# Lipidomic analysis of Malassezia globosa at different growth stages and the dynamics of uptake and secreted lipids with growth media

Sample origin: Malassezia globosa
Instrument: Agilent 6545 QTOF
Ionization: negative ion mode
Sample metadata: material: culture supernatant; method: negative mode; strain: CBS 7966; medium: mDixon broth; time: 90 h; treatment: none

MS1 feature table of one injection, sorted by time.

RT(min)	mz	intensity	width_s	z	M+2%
14.70	337.207	1.0e3	5	-	-
14.71	246.026	1.4e3	14	-	-
14.71	172.830	1.3e3	4	-	-
14.71	235.023	1.2e3	6	-	-
14.71	234.026	1.1e3	4	-	-
14.71	189.023	9.6e2	7	-	-
14.71	139.007	1.3e3	4	-	-
14.71	220.028	1.0e3	2	-	-
14.74	219.010	1.0e3	12	-	-
14.75	148.008	1.3e3	5	-	-
14.76	129.001	1.1e3	6	-	-
14.78	123.902	1.8e3	3	-	-
14.78	219.029	1.8e3	2	-	-
14.80	247.025	1.3e3	9	-	-
14.80	170.833	1.6e3	5	-	-
14.81	177.002	1.2e3	13	-	-
14.81	160.009	9.9e2	4	-	-
14.84	221.010	1.1e3	4	-	-
14.84	255.234	9.6e2	8	-	-
14.86	142.925	1.1e3	6	-	-
14.87	125.899	1.1e3	5	-	-
14.88	245.029	9.8e2	3	-	-
14.91	185.011	1.0e3	8	-	-
14.93	116.025	1.3e3	2	-	-
14.93	175.874	9.6e2	12	-	-
14.93	159.020	9.6e2	3	-	-
14.95	161.004	1.2e3	3	-	-
14.95	159.032	9.5e2	40	-	-
14.96	193.012	9.7e2	3	-	-
14.96	219.049	1.3e3	2	-	-
14.96	219.031	1.0e3	3	-	-
14.98	163.003	1.0e3	4	-	-
14.98	105.017	1.8e3	9	-	-
14.98	231.014	1.1e3	6	-	-
14.99	182.988	1.1e3	5	-	-
15.00	156.014	1.4e3	5	-	-
15.00	220.028	1.0e3	4	-	-
15.00	217.052	9.8e2	4	-	-
15.02	160.009	1.2e3	2	-	-
15.03	246.064	1.1e3	3	-	-
15.03	217.034	1.1e3	6	-	-
15.05	146.012	1.8e3	5	-	-
15.06	246.066	1.0e3	2	-	-
15.09	160.009	1.3e3	3	-	-
15.10	146.012	2.1e3	2	-	-
15.11	161.004	1.2e3	8	-	-
15.13	190.019	1.7e3	11	-	-
15.13	218.032	1.4e3	15	-	-
15.13	989.234	1.0e3	6	1	62
15.13	445.318	1.0e3	2	-	-
15.13	245.028	1.0e3	21	-	-
15.13	118.996	9.8e2	4	-	-
15.14	116.026	1.0e3	2	-	-
15.14	255.233	1.0e3	11	-	-
15.14	490.318	9.6e2	20	-	-
15.14	337.206	1.2e3	6	-	-
15.15	339.201	2.2e3	16	-	-
15.15	559.329	1.7e3	12	-	-
15.15	451.294	1.6e3	7	-	-
15.15	231.012	1.3e3	16	-	-
15.15	607.461	9.8e2	7	-	-
15.15	461.331	9.3e2	8	-	-
15.15	186.007	2.2e3	10	-	-
15.15	232.013	2.1e3	17	-	-
15.15	247.025	1.4e3	7	-	-
15.15	443.351	1.2e3	7	-	-
15.15	472.314	1.1e3	3	-	-
15.16	297.154	1.0e3	3	-	-
15.16	230.014	1.0e3	5	-	-
15.16	452.297	9.7e2	3	-	-
15.16	112.007	1.8e3	6	-	-
15.16	128.999	1.3e3	6	-	-
15.16	340.206	1.1e3	4	-	-
15.17	265.148	1.5e3	2	-	-
15.17	729.618	1.3e3	12	-	-
15.18	745.612	2.4e3	13	-	-
15.18	561.491	1.1e3	8	1	-
15.18	416.325	1.0e3	7	-	-
15.18	1175.779	9.9e2	10	-	-
15.18	233.009	2.5e3	23	-	-
15.18	293.180	2.0e3	11	-	-
15.18	145.049	1.2e3	1	-	-
15.19	558.332	1.4e3	27	-	-
15.19	415.321	1.2e3	13	-	-
15.19	201.056	1.1e3	7	-	-
15.19	529.322	1.1e3	7	-	-
15.19	156.014	1.6e3	8	-	-
15.20	113.003	2.0e3	8	-	-
15.20	235.023	1.1e3	8	-	-
15.20	218.014	1.0e3	8	-	-
15.21	163.003	1.7e3	5	-	-
15.21	284.269	1.2e3	2	-	-
15.22	128.002	1.7e3	2	-	-
15.22	136.862	9.4e2	5	-	-
15.22	109.041	1.2e3	4	-	-
15.22	186.957	1.0e3	13	-	-
15.22	217.013	1.0e3	4	-	-
15.25	139.007	1.7e3	5	-	-
15.25	200.023	1.1e3	2	-	-
15.25	134.895	9.8e2	6	-	-
15.27	174.024	1.4e3	8	-	-
15.27	129.004	1.1e3	4	-	-
15.27	428.308	9.3e2	3	-	-
15.28	206.015	1.3e3	2	-	-
15.28	218.053	9.9e2	4	-	-
15.29	154.984	1.1e3	2	-	-
15.29	202.999	9.5e2	8	-	-
15.30	177.001	1.2e3	10	-	-
15.31	177.017	1.4e3	9	-	-
15.34	231.011	1.0e3	2	-	-
15.34	230.014	1.0e3	4	-	-
15.36	221.024	1.1e3	5	-	-
15.37	429.305	1.2e3	7	-	-
15.38	160.009	1.1e3	10	-	-
15.39	125.899	1.2e3	5	-	-
15.40	129.021	2.4e3	2	-	-
15.40	262.038	9.3e2	5	-	-
15.40	129.004	1.2e3	3	-	-
15.41	246.065	1.2e3	11	-	-
15.45	161.004	1.2e3	3	-	-
15.45	176.020	1.1e3	8	-	-
15.46	231.014	1.1e3	7	-	-
15.46	102.005	9.8e2	2	-	-
15.48	529.322	1.1e3	6	-	-
15.48	462.313	9.7e2	19	-	-
15.49	263.035	9.2e2	5	-	-
15.50	192.014	1.1e3	4	-	-
15.51	202.999	1.1e3	3	-	-
15.51	142.925	1.0e3	8	-	-
15.52	104.997	2.3e3	10	-	-
15.52	247.062	1.5e3	2	-	-
15.52	149.004	1.9e3	2	-	-
15.54	235.023	1.0e3	13	-	-
15.55	234.026	1.6e3	2	-	-
15.57	529.324	1.2e3	3	-	-
15.59	161.005	1.0e3	4	-	-
15.59	219.011	9.9e2	4	-	-
15.60	249.022	1.9e3	11	-	-
15.60	173.010	1.2e3	7	-	-
15.64	134.895	1.0e3	3	-	-
15.66	443.319	9.9e2	5	-	-
15.67	313.079	9.3e2	9	-	-
15.67	102.005	1.0e3	5	-	-
15.67	1241.283	9.6e2	5	1	102
15.68	112.007	1.7e3	3	-	-
15.68	129.001	1.3e3	4	-	-
15.68	223.028	1.3e3	5	-	-
15.68	255.234	9.3e2	4	-	-
15.69	239.060	1.5e3	5	-	-
15.69	161.004	1.3e3	5	-	-
15.69	159.020	9.8e2	5	-	-
15.69	145.049	1.2e3	4	-	-
15.69	165.041	1.0e3	9	-	-
15.69	134.894	9.5e2	9	-	-
15.70	182.988	1.2e3	3	-	-
15.70	415.323	1.1e3	10	-	-
15.71	128.998	1.7e3	5	-	-
15.72	128.001	1.3e3	3	-	-
15.75	529.325	1.2e3	6	-	-
15.76	1153.266	1.4e3	5	-	-
15.77	1154.268	1.8e3	4	1	54
15.77	207.010	1.5e3	4	-	-
15.78	217.052	9.7e2	4	-	-
15.81	462.325	9.3e2	3	-	-
15.82	116.025	1.4e3	2	-	-
15.82	490.321	9.6e2	2	-	-
15.83	221.024	1.1e3	8	-	-
15.83	175.021	1.8e3	3	-	-
15.86	160.016	9.7e2	2	-	-
15.87	657.395	2.3e3	7	1	16
15.87	247.024	1.6e3	8	-	-
15.87	529.322	1.1e3	17	-	-
15.90	1107.278	9.3e2	5	-	-
15.91	247.063	1.4e3	2	-	-
15.91	112.007	1.7e3	4	-	-
15.91	1108.276	1.1e3	5	1	52
15.91	186.957	9.6e2	4	-	-
15.94	533.315	9.3e2	6	-	-
15.95	275.019	1.0e3	2	-	-
15.97	560.331	9.8e2	20	-	-
16.01	220.028	1.0e3	9	-	-
16.02	230.014	1.1e3	3	-	-
16.02	162.007	1.0e3	8	-	-
16.03	416.327	9.4e2	4	-	-
16.04	200.059	1.0e3	2	-	-
16.05	159.022	1.1e3	21	-	-
16.06	231.012	1.6e3	3	-	-
16.06	146.012	2.1e3	5	-	-
16.07	107.025	1.0e3	2	-	-
16.08	955.975	1.2e3	4	-	-
16.10	235.023	1.2e3	3	-	-
16.11	206.014	1.5e3	8	-	-
16.11	154.984	1.1e3	5	-	-
16.11	609.560	1.1e3	7	1	-
16.11	129.003	1.1e3	3	-	-
16.12	189.022	1.1e3	3	-	-
16.12	104.997	2.4e3	4	-	-
16.13	247.025	1.7e3	4	-	-
16.15	219.010	9.6e2	5	-	-
16.21	557.369	1.1e3	3	-	-
